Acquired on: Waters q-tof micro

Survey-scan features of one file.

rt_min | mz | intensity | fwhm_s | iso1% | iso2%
4.62 | 484.284 | 1.5e4 | 3 | 35 | -
4.62 | 583.511 | 2.2e4 | 3 | 42 | 11
4.62 | 806.576 | 1.3e4 | 3 | 38 | -
4.63 | 724.530 | 1.1e6 | 3 | 42 | 11
4.64 | 746.503 | 1.6e4 | 3 | 54 | -
4.64 | 807.591 | 1.3e4 | 4 | - | -
4.64 | 780.562 | 3.6e4 | 3 | 48 | 23
4.65 | 754.540 | 7.3e4 | 2 | 47 | -
4.65 | 784.587 | 3.0e5 | 5 | 47 | -
4.65 | 798.603 | 9.4e4 | 6 | 51 | 13
4.66 | 674.513 | 4.4e4 | 3 | 44 | 11
4.66 | 704.528 | 4.3e4 | 3 | 41 | 13
4.66 | 792.584 | 3.7e4 | 2 | 55 | -
4.66 | 700.529 | 1.8e4 | 7 | 44 | 11
4.67 | 806.576 | 2.0e4 | 2 | - | -
4.67 | 782.592 | 1.5e4 | 2 | - | -
4.68 | 730.542 | 5.3e4 | 4 | 43 | -
4.68 | 744.591 | 4.1e5 | 4 | 44 | -
4.68 | 770.604 | 5.3e4 | 5 | 46 | -
4.68 | 740.557 | 3.8e4 | 3 | 44 | -
4.68 | 766.572 | 2.5e4 | 3 | 47 | -
4.69 | 663.456 | 2.4e4 | 10 | - | -
4.69 | 756.547 | 2.4e4 | 4 | - | -
4.71 | 768.581 | 6.8e4 | 2 | - | -
4.71 | 762.535 | 1.7e4 | 2 | 62 | -
4.71 | 752.560 | 7.0e4 | 2 | 45 | 20
4.71 | 820.621 | 4.8e4 | 2 | 50 | 23
4.72 | 818.575 | 2.4e4 | 3 | 57 | -
4.72 | 706.576 | 2.0e4 | 3 | 45 | 12
4.72 | 726.545 | 5.1e4 | 2 | 43 | 13
4.72 | 824.618 | 2.0e4 | 4 | 55 | 14
4.72 | 664.459 | 1.2e4 | 7 | - | -
4.72 | 605.552 | 8.0e4 | 3 | 45 | 11
4.73 | 814.542 | 3.1e4 | 2 | 56 | 23
4.73 | 865.583 | 2.4e4 | 3 | 51 | 18
4.73 | 792.556 | 8.7e5 | 2 | 46 | 20
4.73 | 651.537 | 2.5e4 | 2 | 47 | 19
4.74 | 862.634 | 2.8e4 | 6 | 57 | 20
4.74 | 704.556 | 1.3e4 | 2 | 37 | -
4.74 | 768.560 | 4.8e4 | 3 | 48 | -
4.77 | 734.572 | 3.3e6 | 3 | 46 | 11
4.77 | 734.848 | 7.7e4 | 2 | - | -
4.77 | 735.006 | 3.6e4 | 2 | 10 | -
4.77 | 756.556 | 2.7e4 | 5 | 48 | -
4.78 | 810.603 | 2.4e5 | 3 | 48 | -
4.78 | 184.074 | 2.8e4 | 7 | - | -
4.80 | 760.588 | 5.2e6 | 7 | 61 | 17
4.80 | 760.867 | 2.2e5 | 5 | - | -
4.80 | 761.029 | 1.1e5 | 5 | 22 | 1
4.80 | 761.107 | 6.3e4 | 4 | 9 | -
4.80 | 762.238 | 2.4e4 | 2 | - | -
4.80 | 762.407 | 3.9e4 | 3 | - | -
4.80 | 761.399 | 1.4e4 | 3 | 115 | -
4.81 | 731.608 | 3.6e4 | 3 | - | -
4.82 | 663.454 | 1.2e5 | 3 | 46 | 11
4.82 | 770.605 | 4.3e4 | 6 | - | -
4.83 | 786.603 | 3.3e6 | 5 | 51 | 13
4.83 | 520.509 | 1.0e5 | 3 | 40 | 8
4.83 | 786.887 | 7.4e4 | 3 | - | -
4.83 | 787.052 | 3.2e4 | 3 | - | -
4.83 | 538.521 | 1.9e4 | 3 | 38 | -
4.83 | 706.575 | 7.1e4 | 3 | 46 | 12
4.83 | 750.545 | 6.9e4 | 3 | 50 | -
4.83 | 818.608 | 1.6e4 | 3 | 51 | -
4.83 | 776.559 | 1.2e4 | 4 | 56 | -
4.85 | 782.571 | 6.4e4 | 12 | 49 | -
4.85 | 808.584 | 6.0e4 | 5 | 49 | -
4.86 | 794.600 | 1.1e5 | 2 | 51 | -
4.86 | 732.591 | 9.9e4 | 3 | 47 | -
4.86 | 758.605 | 2.2e4 | 4 | - | -
4.86 | 820.616 | 2.5e4 | 2 | - | -
4.86 | 771.610 | 1.9e4 | 6 | - | -
4.87 | 812.617 | 5.2e5 | 6 | 48 | 14
4.87 | 834.600 | 1.8e4 | 3 | 55 | -
4.88 | 726.543 | 3.8e4 | 2 | 46 | 14
4.89 | 764.562 | 2.2e4 | 3 | 37 | -
4.89 | 747.568 | 1.8e4 | 7 | - | -
4.90 | 738.544 | 2.3e4 | 3 | 46 | -
4.90 | 816.553 | 1.2e4 | 3 | 55 | 16
4.90 | 653.550 | 1.2e4 | 3 | 48 | 15
4.91 | 794.570 | 3.6e5 | 3 | 48 | 17
4.91 | 772.585 | 1.8e4 | 5 | 38 | -
4.92 | 692.522 | 3.3e4 | 3 | 45 | 11
4.92 | 820.619 | 7.5e4 | 3 | 53 | -
4.92 | 768.554 | 1.8e6 | 3 | 45 | 12
4.92 | 627.534 | 7.3e4 | 3 | 43 | 10
4.92 | 790.549 | 5.3e4 | 9 | 47 | 15
4.92 | 768.835 | 2.0e4 | 2 | - | -
4.95 | 799.625 | 1.3e4 | 3 | - | -
4.95 | 718.539 | 6.9e5 | 3 | 40 | 10
4.95 | 822.636 | 5.4e4 | 5 | 50 | 28
4.95 | 577.519 | 5.2e4 | 3 | 43 | 10
4.95 | 748.586 | 2.4e5 | 3 | 45 | 11
4.96 | 796.621 | 3.6e5 | 3 | 49 | 15
4.96 | 740.521 | 2.1e4 | 3 | 45 | 12
4.96 | 744.555 | 7.5e5 | 4 | 42 | 12
4.96 | 603.535 | 4.1e4 | 4 | 43 | -
4.97 | 766.539 | 3.0e4 | 4 | 45 | -
4.98 | 776.563 | 2.2e5 | 2 | 47 | -
4.99 | 836.616 | 8.2e4 | 2 | 54 | -
4.99 | 792.568 | 1.3e4 | 2 | 37 | -
4.99 | 798.542 | 1.3e4 | 2 | 56 | 34
5.00 | 770.594 | 1.7e5 | 3 | 48 | 15
5.01 | 778.573 | 1.4e5 | 3 | 45 | 12
5.01 | 794.603 | 9.6e4 | 2 | 48 | -
5.01 | 733.621 | 3.6e4 | 3 | 51 | 10
5.01 | 774.529 | 1.7e4 | 3 | 43 | -
5.02 | 812.616 | 7.3e5 | 3 | 47 | 13
5.02 | 752.559 | 7.2e5 | 3 | 45 | 12
5.02 | 834.599 | 2.4e4 | 4 | 48 | -
5.03 | 540.535 | 8.8e4 | 3 | 35 | 8
5.04 | 777.607 | 2.1e4 | 4 | - | -
5.04 | 718.570 | 4.6e5 | 2 | 42 | -
5.04 | 740.551 | 1.8e4 | 2 | 43 | 19
5.05 | 744.570 | 3.5e5 | 3 | - | -
5.05 | 838.632 | 1.8e5 | 3 | 52 | 16
5.05 | 748.588 | 3.6e5 | 3 | 44 | 11
5.05 | 800.617 | 3.1e5 | 3 | 49 | 14
5.06 | 824.619 | 1.5e4 | 3 | 53 | -
5.06 | 726.543 | 4.6e4 | 3 | 46 | 13
5.06 | 820.591 | 1.7e4 | 3 | 57 | -
5.07 | 774.601 | 7.9e5 | 5 | 46 | 13
5.07 | 797.588 | 2.1e4 | 1 | - | -
5.07 | 756.554 | 1.5e4 | 3 | 52 | -
5.09 | 784.563 | 1.6e4 | 3 | 42 | -
5.10 | 822.636 | 1.0e5 | 3 | 55 | 16
5.10 | 768.586 | 8.7e4 | 6 | 49 | -
5.10 | 746.884 | 3.9e4 | 4 | - | -
5.11 | 746.606 | 2.4e6 | 5 | 44 | 12
5.11 | 747.045 | 1.5e4 | 3 | 10 | -
5.11 | 796.619 | 2.0e5 | 3 | 49 | -
5.11 | 755.578 | 2.0e4 | 3 | - | -
5.11 | 534.525 | 2.5e5 | 3 | 36 | 8
5.11 | 784.619 | 2.2e4 | 3 | - | -
5.11 | 574.518 | 1.3e4 | 4 | 40 | 10
5.12 | 552.535 | 5.1e4 | 2 | 41 | 9
5.12 | 721.022 | 1.6e4 | 2 | 6 | -
5.12 | 184.074 | 1.6e4 | 4 | 6 | -
5.12 | 720.591 | 2.5e6 | 3 | 42 | 10
5.12 | 720.863 | 4.1e4 | 2 | - | -
5.12 | 794.572 | 1.1e5 | 3 | 49 | -
5.12 | 742.573 | 7.0e4 | 3 | 46 | -
5.14 | 772.620 | 1.8e5 | 9 | 45 | -
5.14 | 864.648 | 3.7e4 | 5 | 53 | 17
5.14 | 826.632 | 2.0e4 | 10 | 53 | 15
5.15 | 792.555 | 1.5e4 | 4 | 49 | -
5.16 | 770.571 | 2.0e5 | 3 | 47 | -
5.16 | 838.631 | 3.3e5 | 2 | 53 | 16
5.16 | 778.574 | 1.9e5 | 2 | 50 | 15
5.16 | 860.614 | 1.9e4 | 3 | 58 | -
5.17 | 660.556 | 1.3e4 | 3 | 48 | 15
5.17 | 774.536 | 1.9e4 | 3 | 55 | -
5.17 | 634.540 | 1.3e4 | 2 | 42 | 10
5.17 | 890.662 | 1.2e4 | 3 | 61 | 18
5.18 | 752.558 | 3.5e5 | 3 | 46 | 14
5.18 | 740.558 | 2.1e4 | 3 | 47 | -
5.18 | 766.573 | 1.7e4 | 3 | 47 | -
5.18 | 782.571 | 2.2e4 | 3 | 45 | -
5.20 | 758.572 | 3.7e4 | 5 | 50 | -
5.20 | 706.540 | 1.4e4 | 3 | 38 | -
5.20 | 812.617 | 1.9e5 | 2 | 48 | -
5.20 | 728.559 | 4.7e4 | 5 | 46 | 14
5.20 | 834.602 | 1.7e4 | 3 | 59 | -
5.20 | 676.528 | 2.9e4 | 3 | 43 | 11
5.21 | 732.557 | 1.2e5 | 3 | 45 | -
5.21 | 702.544 | 3.1e5 | 3 | 42 | 11
5.21 | 724.526 | 2.7e4 | 4 | 44 | 14
5.22 | 584.526 | 3.3e4 | 2 | 44 | 9
5.22 | 313.275 | 3.3e4 | 3 | 19 | -
5.22 | 575.505 | 1.8e4 | 4 | 40 | -
5.23 | 589.481 | 5.5e4 | 2 | 41 | 8
5.23 | 311.259 | 3.6e4 | 3 | 21 | -
5.23 | 549.488 | 3.1e4 | 2 | 36 | 10
5.23 | 610.541 | 3.0e4 | 3 | 44 | 19
5.24 | 605.454 | 2.1e4 | 2 | 40 | -
5.24 | 339.291 | 1.8e4 | 5 | 24 | 5
5.24 | 794.603 | 1.7e4 | 3 | 54 | -
5.24 | 615.496 | 4.0e4 | 2 | 41 | 10
5.24 | 794.597 | 1.6e4 | 5 | 57 | -
5.24 | 631.470 | 2.0e4 | 2 | 42 | 16
5.25 | 780.588 | 2.1e4 | 3 | 52 | 35
5.26 | 836.615 | 3.0e4 | 4 | 53 | -
5.26 | 811.603 | 5.2e4 | 4 | - | -
5.26 | 754.573 | 3.8e4 | 3 | 50 | 20
5.26 | 864.648 | 3.0e4 | 4 | 57 | -
5.26 | 822.617 | 2.4e4 | 3 | 52 | -
5.26 | 826.575 | 2.2e4 | 2 | 49 | 20
5.27 | 798.633 | 4.8e4 | 2 | 40 | 14
5.27 | 734.605 | 3.7e4 | 4 | 43 | 11
5.28 | 766.576 | 1.6e4 | 3 | 52 | 28
5.28 | 818.569 | 2.3e4 | 3 | 48 | -
5.28 | 655.567 | 1.3e4 | 3 | 39 | 10
5.29 | 796.587 | 3.4e5 | 3 | 50 | 16
5.29 | 785.652 | 4.1e4 | 3 | 54 | 18
5.29 | 822.631 | 1.5e4 | 2 | 56 | -
5.30 | 814.633 | 6.2e5 | 4 | 47 | 14
5.31 | 784.584 | 6.1e4 | 3 | 45 | 11
5.31 | 762.602 | 2.2e6 | 3 | 44 | 12
5.31 | 762.882 | 3.7e4 | 2 | - | -
5.31 | 763.045 | 1.4e4 | 1 | 8 | -
